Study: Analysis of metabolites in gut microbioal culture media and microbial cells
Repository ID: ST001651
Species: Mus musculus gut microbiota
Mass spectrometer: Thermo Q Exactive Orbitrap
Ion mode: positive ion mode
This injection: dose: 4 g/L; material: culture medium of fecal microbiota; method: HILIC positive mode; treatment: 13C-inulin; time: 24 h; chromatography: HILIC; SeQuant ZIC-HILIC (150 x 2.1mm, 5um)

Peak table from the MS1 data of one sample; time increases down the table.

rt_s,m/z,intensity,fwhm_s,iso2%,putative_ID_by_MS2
404,230.1131,2.1e8,9,2,C9H16N3O4+
404,267.1655,3.4e7,9,-,
404,315.0856,2.7e7,9,10,
404,291.1002,2.5e7,9,5,C11H19N2O5S+
404,313.0789,2.4e7,9,7,
404,261.0899,2.0e7,7,8,C10H17N2O4S+
404,401.2021,2.0e7,10,-,C17H29N4O7+
404,234.1242,1.5e7,7,-,
404,231.0971,1.5e7,7,-,
404,311.0723,1.5e7,9,8,
404,139.0501,9.9e6,7,-,
404,269.1118,9.8e6,7,-,
404,259.0741,9.8e6,9,-,
404,217.1177,9.2e6,7,-,
404,209.0862,9.0e6,7,-,
405,76.0948,5.4e7,7,-,
405,176.0915,3.6e7,9,3,
405,235.1275,1.7e7,9,14,
405,184.0715,1.1e7,7,-,C7H10N3O3+
408,72.0815,3.0e8,4,-,
408,182.0301,1.0e7,10,-,C5H12NO2S2+
410,72.0815,4.1e8,6,-,
410,121.0963,2.5e7,7,-,
410,148.0966,2.2e7,19,-,C6H14NO3+
413,130.0862,1.8e8,14,1,C6H12NO2+
413,123.1030,7.8e7,10,-,
413,136.1062,7.6e7,13,-,
413,132.1018,2.8e7,6,-,
413,243.1083,1.1e7,11,-,
414,122.0997,2.1e8,11,-,
414,260.1235,1.3e7,13,-,C10H18N3O5+
414,135.1029,1.1e7,13,-,
415,72.0815,6.4e8,11,4,
415,116.0708,4.4e7,7,-,C5H10NO2+
415,118.0818,1.2e7,11,-,
415,133.0606,8.7e6,4,-,
417,170.0921,9.6e6,7,-,
418,118.0863,1.6e9,16,3,
418,72.0815,6.4e8,11,4,
418,119.0896,1.1e8,9,28,
418,76.0948,1.1e8,16,-,
418,123.1030,8.4e7,9,-,
418,73.0848,3.0e7,14,-,
418,133.0607,1.4e7,6,-,
418,182.0809,1.4e7,9,-,
420,75.0915,1.1e7,17,-,
420,70.0659,8.9e6,9,-,
421,118.0819,1.0e7,16,-,
423,116.0708,1.4e8,7,1,
425,119.0896,5.4e7,6,-,
425,132.1018,2.2e7,37,-,C6H14NO2+
427,158.0922,8.7e6,7,-,C6H12N3O2+
430,119.0828,1.2e7,23,-,
433,120.0841,9.4e6,16,-,
434,116.0708,3.9e8,16,3,C5H9NO2 [M+H]+
434,121.0874,5.5e7,16,-,
434,117.0741,2.4e7,16,-,
434,70.0659,2.2e7,17,-,
434,119.0807,1.4e7,11,-,
435,299.0633,1.0e7,20,-,
437,173.0918,1.1e7,30,-,
443,165.1134,1.3e7,7,-,
444,166.1167,1.2e7,13,-,
445,158.0922,2.0e8,16,5,C6H12N3O2+
445,182.0915,2.3e7,43,-,C8H12N3O2+
445,189.1231,1.5e7,16,-,
445,159.0956,1.4e7,14,-,
445,164.1127,1.1e7,16,-,
450,143.0814,1.2e7,19,-,
450,144.1023,9.5e6,6,-,
451,119.0492,2.9e7,6,-,
452,249.1366,8.0e7,23,4,
452,248.1333,1.5e7,23,-,
457,174.0846,1.3e7,10,-,
458,182.0810,1.1e9,19,-,
458,165.0544,2.6e8,11,1,
458,136.0756,1.5e8,19,-,C8H10NO+
458,191.1110,7.2e7,19,-,
458,123.0441,7.2e7,19,-,
458,263.0690,6.4e7,29,4,C9H15N2O5S+
458,190.1076,6.0e7,20,-,
458,119.0493,3.9e7,14,-,
458,147.0439,3.4e7,11,-,
458,144.1024,1.9e7,16,-,
458,189.1043,1.6e7,19,-,
458,173.0813,1.0e7,20,-,
460,280.0406,3.7e7,29,-,
460,148.0336,1.1e7,30,-,
462,165.0545,2.2e8,9,-,
464,160.1330,2.0e7,20,-,
464,278.1155,9.8e6,14,-,
465,148.0966,6.2e7,19,-,C6H14NO3+
465,134.0811,1.1e7,24,6,
467,146.1174,5.1e7,17,-,
467,373.1740,1.4e7,34,-,
468,191.1297,1.5e7,16,-,
470,210.0792,8.5e6,23,5,
472,260.1236,3.2e7,14,2,C10H18N3O5+
472,214.1183,1.1e7,20,-,
477,104.0709,6.7e7,9,-,
477,118.0864,2.4e7,34,-,
477,158.0447,1.4e7,14,-,
477,228.0717,9.3e6,19,-,
478,166.0531,3.0e7,16,-,
478,133.0607,3.0e7,13,9,
478,115.0504,2.3e7,14,12,
478,175.0712,1.5e7,13,-,
480,106.0776,8.3e7,10,-,
480,284.0073,1.4e7,13,13,
481,369.1998,2.6e7,17,-,
481,289.1024,2.0e7,16,-,
482,104.0709,7.9e7,6,-,
482,105.0743,1.5e7,20,-,
482,259.0742,9.4e6,11,-,C10H15N2O4S+
482,216.0976,9.4e6,11,-,
484,106.0776,8.8e7,7,-,
484,107.0809,5.0e7,20,-,
484,61.0760,9.5e6,20,-,
485,60.0727,1.6e7,20,-,
485,182.1310,9.4e6,27,-,
487,177.1142,1.2e8,31,-,
487,299.0634,3.6e7,13,-,
487,300.0668,1.7e7,13,9,
487,297.0567,1.1e7,11,-,
488,391.1272,8.7e6,11,-,
494,175.1075,5.9e7,27,-,
495,263.0691,5.3e8,11,5,C9H15N2O5S+
495,146.0269,4.8e7,41,-,C5H8NO2S+
495,244.1287,3.0e7,10,-,C10H18N3O4+
495,181.0605,2.7e7,13,-,
495,268.0632,1.1e7,17,-,C12H14NO4S+
495,178.1175,9.5e6,27,-,
495,211.0199,9.1e6,16,-,
495,318.1288,8.9e6,10,-,
497,212.0948,6.8e7,58,-,C7H18NO4S+
497,221.1120,4.3e7,11,-,
497,220.1087,3.5e7,11,-,
497,225.1254,3.0e7,11,-,
497,224.1220,2.3e7,11,-,
497,222.1153,1.8e7,11,-,
497,203.1020,1.6e7,11,-,
497,173.0555,1.5e7,11,-,
497,223.1187,1.2e7,11,-,
497,226.1287,1.1e7,11,-,
498,218.1020,9.4e6,11,-,
500,192.0864,1.9e7,19,-,C7H14NO5+
500,344.1445,1.1e7,13,-,C14H22N3O7+
500,211.1073,8.6e6,13,-,
501,160.0061,8.7e7,11,-,C5H6NO3S+
501,181.0993,2.4e7,10,-,
501,254.0510,1.1e7,11,7,
502,282.0562,4.9e8,14,9,
502,281.0529,9.6e7,14,-,
502,279.0462,3.8e7,16,-,
502,114.0010,1.3e7,21,-,C4H4NOS+
502,256.0923,8.4e6,10,-,
507,160.0061,9.4e7,11,5,C5H6NO3S+
507,244.0924,3.5e7,10,-,C9H14N3O5+
507,170.0558,2.3e7,11,-,C6H8N3O3+
507,327.0582,1.2e7,9,7,
507,290.1340,1.2e7,11,-,
507,141.9956,9.3e6,23,-,
507,329.0648,8.6e6,10,-,
508,280.0407,1.5e8,10,9,
508,148.0336,6.5e7,10,4,
508,380.1113,4.0e7,9,7,
508,279.0374,2.9e7,10,-,
508,178.0166,1.5e7,30,-,
508,176.0915,1.5e7,11,-,
508,277.0307,1.5e7,10,7,
508,163.0534,1.4e7,43,6,C5H11N2O2S+
508,317.0196,1.2e7,10,-,
508,217.0815,1.2e7,11,-,C8H13N2O5+
508,489.2292,1.1e7,11,-,
508,133.0147,8.9e6,11,-,
510,340.1244,3.6e7,10,3,
511,166.0531,7.7e7,11,4,Methionine sulfoxide; C5H11NO3S [M+H]+
511,190.1071,3.8e7,11,7,C8H16NO4+
512,301.0508,2.8e7,10,9,
512,179.0926,2.8e7,9,-,
512,198.0871,2.7e7,10,8,C8H12N3O3+
512,178.0893,2.2e7,9,-,
512,267.0817,1.7e7,9,-,
512,234.1084,1.4e7,19,-,
512,180.0960,1.3e7,9,-,
512,177.0860,1.2e7,9,-,
512,176.0826,1.2e7,9,-,
512,289.1515,1.0e7,13,-,
512,174.0759,1.0e7,10,-,
514,289.0482,5.1e7,10,4,
514,199.0823,2.5e7,9,-,
514,272.0526,2.1e7,10,9,
514,293.0795,2.1e7,10,-,
514,233.0587,1.2e7,10,-,
514,162.0218,1.0e7,10,-,
514,270.0457,1.0e7,9,19,
514,214.1288,8.5e6,14,-,
514,298.0407,8.4e6,9,-,
515,292.1512,1.3e8,11,-,
515,263.0692,1.1e8,10,4,C9H15N2O5S+
